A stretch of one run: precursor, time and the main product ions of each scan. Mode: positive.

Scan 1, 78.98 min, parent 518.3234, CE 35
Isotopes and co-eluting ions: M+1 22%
       质荷比       相对强度
  184.0036        791
  185.1089        288
  185.9457        157
  335.3739        125
  415.2626         36
  500.5942         67
  501.4185        767
  502.3654        999

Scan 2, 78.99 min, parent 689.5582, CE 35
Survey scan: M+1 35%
       质荷比       相对强度
  375.1688         49
  612.4907         72
  671.4423        999

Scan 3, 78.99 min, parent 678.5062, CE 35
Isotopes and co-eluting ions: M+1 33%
       质荷比       相对强度
  347.3790         39
  422.3124         98
  440.3469        171
  450.3457         92
  468.4590         59
  478.4813         66
  496.3050        127
  515.4081        999
  516.4603        973
  517.3122         68
  521.3940         32
  613.6409         38
  618.0569         57
  630.4608         66
  641.4619         59
  642.6423         42
  653.1738         35
  654.5241         37
  659.8005         92
  660.4955        178
  661.5436         57

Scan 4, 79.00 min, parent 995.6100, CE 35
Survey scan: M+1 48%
       质荷比       相对强度
  461.9876        770
  494.2510        212
  518.5950        511
  540.2999        453
  629.8951        147
  659.5261        239
  660.4677        542
  698.7857        999
  719.4868        666
  739.1794        262
  741.2850        204
  832.2379        387
  873.5228        176
  934.3317        910
  941.3889        744
  944.6168        369
  946.3625        161

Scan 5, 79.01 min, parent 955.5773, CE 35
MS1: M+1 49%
       质荷比       相对强度
  337.3765        451
  478.2044        999

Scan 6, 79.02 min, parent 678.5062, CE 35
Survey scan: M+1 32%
       质荷比       相对强度
  237.1746         35
  252.7322         39
  365.3061         65
  422.3915        105
  440.4554         65
  478.5013         96
  496.6700         35
  504.8033         34
  515.4696        999
  516.4326        664
  517.1128         33
  520.8155         84
  618.5829         31
  635.7850         55
  659.7430        226
  660.5027        122

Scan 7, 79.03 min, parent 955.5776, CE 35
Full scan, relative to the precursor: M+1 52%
       质荷比       相对强度
  337.3707        289
  478.2393        999

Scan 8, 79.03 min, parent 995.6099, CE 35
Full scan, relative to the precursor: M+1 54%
       质荷比       相对强度
  337.1657        906
  498.3411        345
  528.5504        294
  595.7346        337
  641.0120        499
  724.1567        146
  800.8253        486
  846.8177        278
  867.5874         99
  872.7207        999
  873.5518        712
  933.5376        932
  934.5927        871

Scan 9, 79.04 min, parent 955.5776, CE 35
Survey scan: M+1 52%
       质荷比       相对强度
  337.3547        433
  338.4168        242
  478.1748        999
  479.3107        564
  914.3041         31
  938.1221         36

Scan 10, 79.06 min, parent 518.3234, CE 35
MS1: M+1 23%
       质荷比       相对强度
  184.0647        721
  500.3648        999

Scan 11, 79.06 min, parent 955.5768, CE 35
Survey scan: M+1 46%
       质荷比       相对强度
  337.2725        413
  478.1508        999

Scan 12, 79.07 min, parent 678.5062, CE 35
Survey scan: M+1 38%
       质荷比       相对强度
  260.8606         54
  337.3185        114
  421.3138        516
  468.2828        161
  477.4885         33
  495.7241        111
  496.6530        161
  515.4637        392
  516.4542        999
  517.2740        104
  659.6780        190

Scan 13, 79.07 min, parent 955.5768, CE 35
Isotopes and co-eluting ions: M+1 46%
       质荷比       相对强度
  337.2980        437
  338.3614        120
  478.1024        999
  479.2232        402

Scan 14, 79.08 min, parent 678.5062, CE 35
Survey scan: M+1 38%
       质荷比       相对强度
  259.1737         61
  269.2416         87
  314.3162         69
  316.3337         80
  330.3116         49
  364.2448        118
  394.1379        192
  422.2866        183
  440.2978         83
  441.0669        240
  450.4400        276
  451.2747        127
  468.4166        151
  478.3909        219
  496.3915        338
  513.6976         37
  515.7857        673
  516.5775        999
  517.5125        368
  537.4622         53
  538.3114         76
  541.1368         72
  562.7710        171
  593.4223        137
  603.2715        163
  637.6677         57
  660.5643        534
  661.5361        287

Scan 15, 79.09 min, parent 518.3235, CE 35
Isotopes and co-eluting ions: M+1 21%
       质荷比       相对强度
  183.9779        871
  500.3668        999

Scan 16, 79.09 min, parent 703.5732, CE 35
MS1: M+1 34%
       质荷比       相对强度
  365.2798         35
  626.2321         67
  685.5137        999
  686.4698        255

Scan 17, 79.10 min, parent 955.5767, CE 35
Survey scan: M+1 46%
       质荷比       相对强度
  337.2502        394
  338.2659         31
  478.1871        999
  479.0913        127

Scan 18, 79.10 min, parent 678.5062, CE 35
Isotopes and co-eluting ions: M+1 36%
       质荷比       相对强度
  182.9419         99
  342.2297         55
  349.1413         47
  353.3879         78
  367.2256         57
  403.2955         91
  422.4268        192
  423.4561        125
  450.3801        939
  458.6522         68
  468.1535        214
  468.9753        145
  496.5240        387
  502.3942        280
  515.2250        257
  516.4218        999
  517.3952        290
  521.3812        179
  576.2825         52
  582.3652         46
  591.4062        151
  619.9340         43
  623.1915        123
  659.4450         85
  660.5312        666
  661.3462        379

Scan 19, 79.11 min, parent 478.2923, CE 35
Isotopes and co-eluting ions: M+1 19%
       质荷比       相对强度
  184.0989         63
  337.2630        272
  338.2739        370
  339.3088        999
  462.3523        341

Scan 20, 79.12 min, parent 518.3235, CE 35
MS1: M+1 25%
       质荷比       相对强度
  184.0075        890
  500.3852        999

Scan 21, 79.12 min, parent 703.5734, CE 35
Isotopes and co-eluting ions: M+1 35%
       质荷比       相对强度
  520.7677         33
  626.3898         53
  627.6148         57
  685.5513        999
  686.6940        137

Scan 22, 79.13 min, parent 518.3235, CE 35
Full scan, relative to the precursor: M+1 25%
       质荷比       相对强度
  184.0633        916
  185.0003        188
  500.4147        844
  501.4612        999

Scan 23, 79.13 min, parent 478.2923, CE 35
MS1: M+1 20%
       质荷比       相对强度
  184.0020         40
  337.3179        325
  338.3286        882
  339.3024        999
  461.2146         56
  462.3500        233

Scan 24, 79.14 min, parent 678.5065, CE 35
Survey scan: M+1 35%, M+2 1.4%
       质荷比       相对强度
  281.0108        143
  343.4056         61
  366.3945        137
  382.2839         48
  422.1951        119
  440.4856         79
  450.7765         57
  468.3708        160
  475.0696        160
  487.5189        303
  495.7320        361
  496.4758        310
  497.1925         94
  515.7337        999
  516.5667        533
  517.2759        129
  518.3167        383
  541.4252        107
  580.4075        339
  618.4797         94
  637.3892         38
  642.5941        167
  660.2719        129
  660.9866        273
  661.7222        124

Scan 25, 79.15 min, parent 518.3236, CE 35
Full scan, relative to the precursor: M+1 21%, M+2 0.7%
       质荷比       相对强度
  184.0039        759
  185.0833         61
  500.3779        999
  501.3942        382

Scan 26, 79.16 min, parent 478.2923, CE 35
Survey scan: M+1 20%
       质荷比       相对强度
  184.0016         37
  337.3333        325
  338.3392        373
  339.2836        999
  462.3381        216

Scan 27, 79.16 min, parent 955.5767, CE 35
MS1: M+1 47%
       质荷比       相对强度
  288.7355        183
  337.1595        181
  338.3548        357
  339.2317         84
  478.3490        871
  479.2167        999
  480.1427        611
  787.5743        122

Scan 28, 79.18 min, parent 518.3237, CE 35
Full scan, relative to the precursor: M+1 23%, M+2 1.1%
       质荷比       相对强度
  184.0068        763
  185.0835         62
  500.3898        999
  501.4661        311

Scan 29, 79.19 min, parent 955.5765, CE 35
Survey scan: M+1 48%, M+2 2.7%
       质荷比       相对强度
  337.3772        308
  339.2736        282
  461.3557         76
  478.1158        989
  479.1320        999
  480.1355        562
  621.2700         36
  721.8060        128
  731.5435         38
  787.5188         86
  816.3248         72
  825.0042         37
  870.1191         58
  911.7055         40
  922.9274         45
  938.6387         39

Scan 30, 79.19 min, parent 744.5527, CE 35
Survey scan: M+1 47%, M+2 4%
       质荷比       相对强度
  603.6073        999
  713.8798         30
  727.3403         69

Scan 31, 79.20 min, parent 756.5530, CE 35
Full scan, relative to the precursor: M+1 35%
       质荷比       相对强度
  237.9406        224
  262.2240        999
  300.0616        224
  303.0125        407
  363.4104        295
  502.2295        341
  517.9738        438
  602.7040        319
  614.4759        591
  615.2971        381
  615.9412        652
  693.3290        323

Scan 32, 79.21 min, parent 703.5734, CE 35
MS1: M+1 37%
       质荷比       相对强度
  364.4083         47
  540.3005         34
  626.5097        171
  668.5054         31
  685.5303        999

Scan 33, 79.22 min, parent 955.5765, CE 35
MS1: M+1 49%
       质荷比       相对强度
  338.3549        374
  406.7188         37
  478.2968        982
  479.2895        999
  480.2955        864
  616.8901         99
  707.1679         69

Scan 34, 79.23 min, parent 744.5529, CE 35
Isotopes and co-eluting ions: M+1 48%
       质荷比       相对强度
  603.5856        999
  727.3730         53

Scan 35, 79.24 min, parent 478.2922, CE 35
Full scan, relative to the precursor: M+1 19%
       质荷比       相对强度
  337.2762        999
  460.3195         56

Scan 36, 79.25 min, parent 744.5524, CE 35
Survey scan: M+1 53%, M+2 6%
       质荷比       相对强度
  603.5989        999
  727.2576         60

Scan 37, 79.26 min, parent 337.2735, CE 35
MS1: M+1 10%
       质荷比       相对强度
  105.0134         66
  107.0070        159
  109.0989        251
  118.9298        235
  120.8795        360
  123.0025        184
  125.0242        123
  126.9197         65
  133.1014        287
  135.0209        231
  137.0172        197
  146.9787        437
  148.9391        332
  161.1484        460
  163.1585        361
  167.0945         71
  175.1139        291
  177.0973        102
  179.0273        128
  183.8562         75
  189.1578        232
  203.0565         84
  207.0935         82
  221.1116        172
  245.1828        793
  263.2739        999
  308.8665        139
  319.2115        568

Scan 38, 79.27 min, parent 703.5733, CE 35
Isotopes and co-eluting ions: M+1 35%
       质荷比       相对强度
  364.2099        145
  372.9067         46
  521.0692         77
  626.3371         68
  685.5656        999

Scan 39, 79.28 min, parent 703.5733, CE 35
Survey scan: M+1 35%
       质荷比       相对强度
  605.3995         30
  686.5290        999
  687.6882        315

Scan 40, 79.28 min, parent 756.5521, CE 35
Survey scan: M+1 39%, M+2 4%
       质荷比       相对强度
  237.0017        448
  262.1104        779
  281.2054        133
  476.4221         70
  494.2750        281
  496.9750        136
  550.4630        231
  573.6064        118
  606.1953        317
  614.2515         48
  614.9117        299
  668.3295        450
  689.5705        130
  713.3971         99
  720.7121         90
  730.5260        374
  738.1254        485
  738.9643        999

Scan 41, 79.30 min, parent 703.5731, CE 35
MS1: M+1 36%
       质荷比       相对强度
  308.2606         36
  428.8131         85
  561.4570         56
  621.4997         78
  626.5635         38
  628.5397         34
  686.4153        999
  687.7243        504

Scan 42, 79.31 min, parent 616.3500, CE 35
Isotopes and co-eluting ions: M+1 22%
       质荷比       相对强度
  286.1572         31
  313.3608         36
  520.2349         51
  532.3526         36
  562.3969         31
  580.3852        319
  598.2855        999

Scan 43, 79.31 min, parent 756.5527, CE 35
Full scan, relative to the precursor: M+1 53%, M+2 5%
       质荷比       相对强度
  260.2681        428
  262.1624        999
  404.8395        312
  426.3466        111
  444.6931        240
  473.4847        216
  478.7066        163
  496.3364        230
  500.4026        379
  502.7319        466
  520.3010        128
  526.4052        199
  550.8317        484
  614.6315        640
  615.4099        420
  623.2760         93
  637.4391        327
  694.6512        129

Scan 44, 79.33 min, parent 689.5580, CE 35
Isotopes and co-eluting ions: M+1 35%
       质荷比       相对强度
  377.0977         39
  422.3171         31
  506.4570         56
  527.4567         65
  604.4464         44
  671.4594        999

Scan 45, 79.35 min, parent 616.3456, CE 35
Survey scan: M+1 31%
       质荷比       相对强度
  286.1553         40
  313.3600         43
  520.2628         44
  532.4348         79
  562.4578         37
  580.2359        332
  598.3760        999

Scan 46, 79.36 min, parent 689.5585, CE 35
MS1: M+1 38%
       质荷比       相对强度
  267.2260         37
  488.2471         79
  612.2582        201
  627.6453         52
  647.4254         37
  671.5830        999

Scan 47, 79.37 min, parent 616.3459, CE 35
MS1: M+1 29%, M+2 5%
       质荷比       相对强度
  206.1989         43
  286.1052         36
  313.2618         45
  532.2307        121
  562.3072         38
  580.2281        337
  598.2824        999

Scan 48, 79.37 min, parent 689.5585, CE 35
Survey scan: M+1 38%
       质荷比       相对强度
  267.1263         49
  375.1736         33
  381.3284         36
  404.4771         57
  489.3595         46
  529.6531         46
  531.3674         36
  550.4797         68
  581.2490         63
  584.6878        114
  599.1521         40
  613.5600         97
  614.5269         69
  629.9609         67
  637.3305         60
  655.7005         45
  665.2493        192
  672.5245        490
  673.5133        999

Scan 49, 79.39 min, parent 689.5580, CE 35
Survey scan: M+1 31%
       质荷比       相对强度
  571.8102         34
  612.1470         39
  671.0049        188
  671.6115        999

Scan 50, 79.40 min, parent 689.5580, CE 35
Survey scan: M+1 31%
       质荷比       相对强度
  272.0250         42
  275.2164         55
  281.2543         39
  395.2672         44
  427.1241        145
  433.4464         71
  441.0505         50
  478.4576         63
  479.1700         55
  480.5078         44
  491.2822         53
  503.3890         72
  521.5871         79
  529.3393         55
  545.0286        102
  562.6010        108
  564.5651         62
  567.3644        103
  574.7003         53
  581.2588         56
  624.1281         50
  655.3895         37
  671.6226        185
  672.5992        750
  673.6655        999

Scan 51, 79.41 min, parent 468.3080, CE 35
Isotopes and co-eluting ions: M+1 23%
       质荷比       相对强度
  183.9801        157
  450.4340        999

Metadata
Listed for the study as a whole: food metagenome, blank sample
Acquired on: LTQ-FT (Thermo Fisher Scientific)
Run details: organism: food metagenome; food: Bread
Data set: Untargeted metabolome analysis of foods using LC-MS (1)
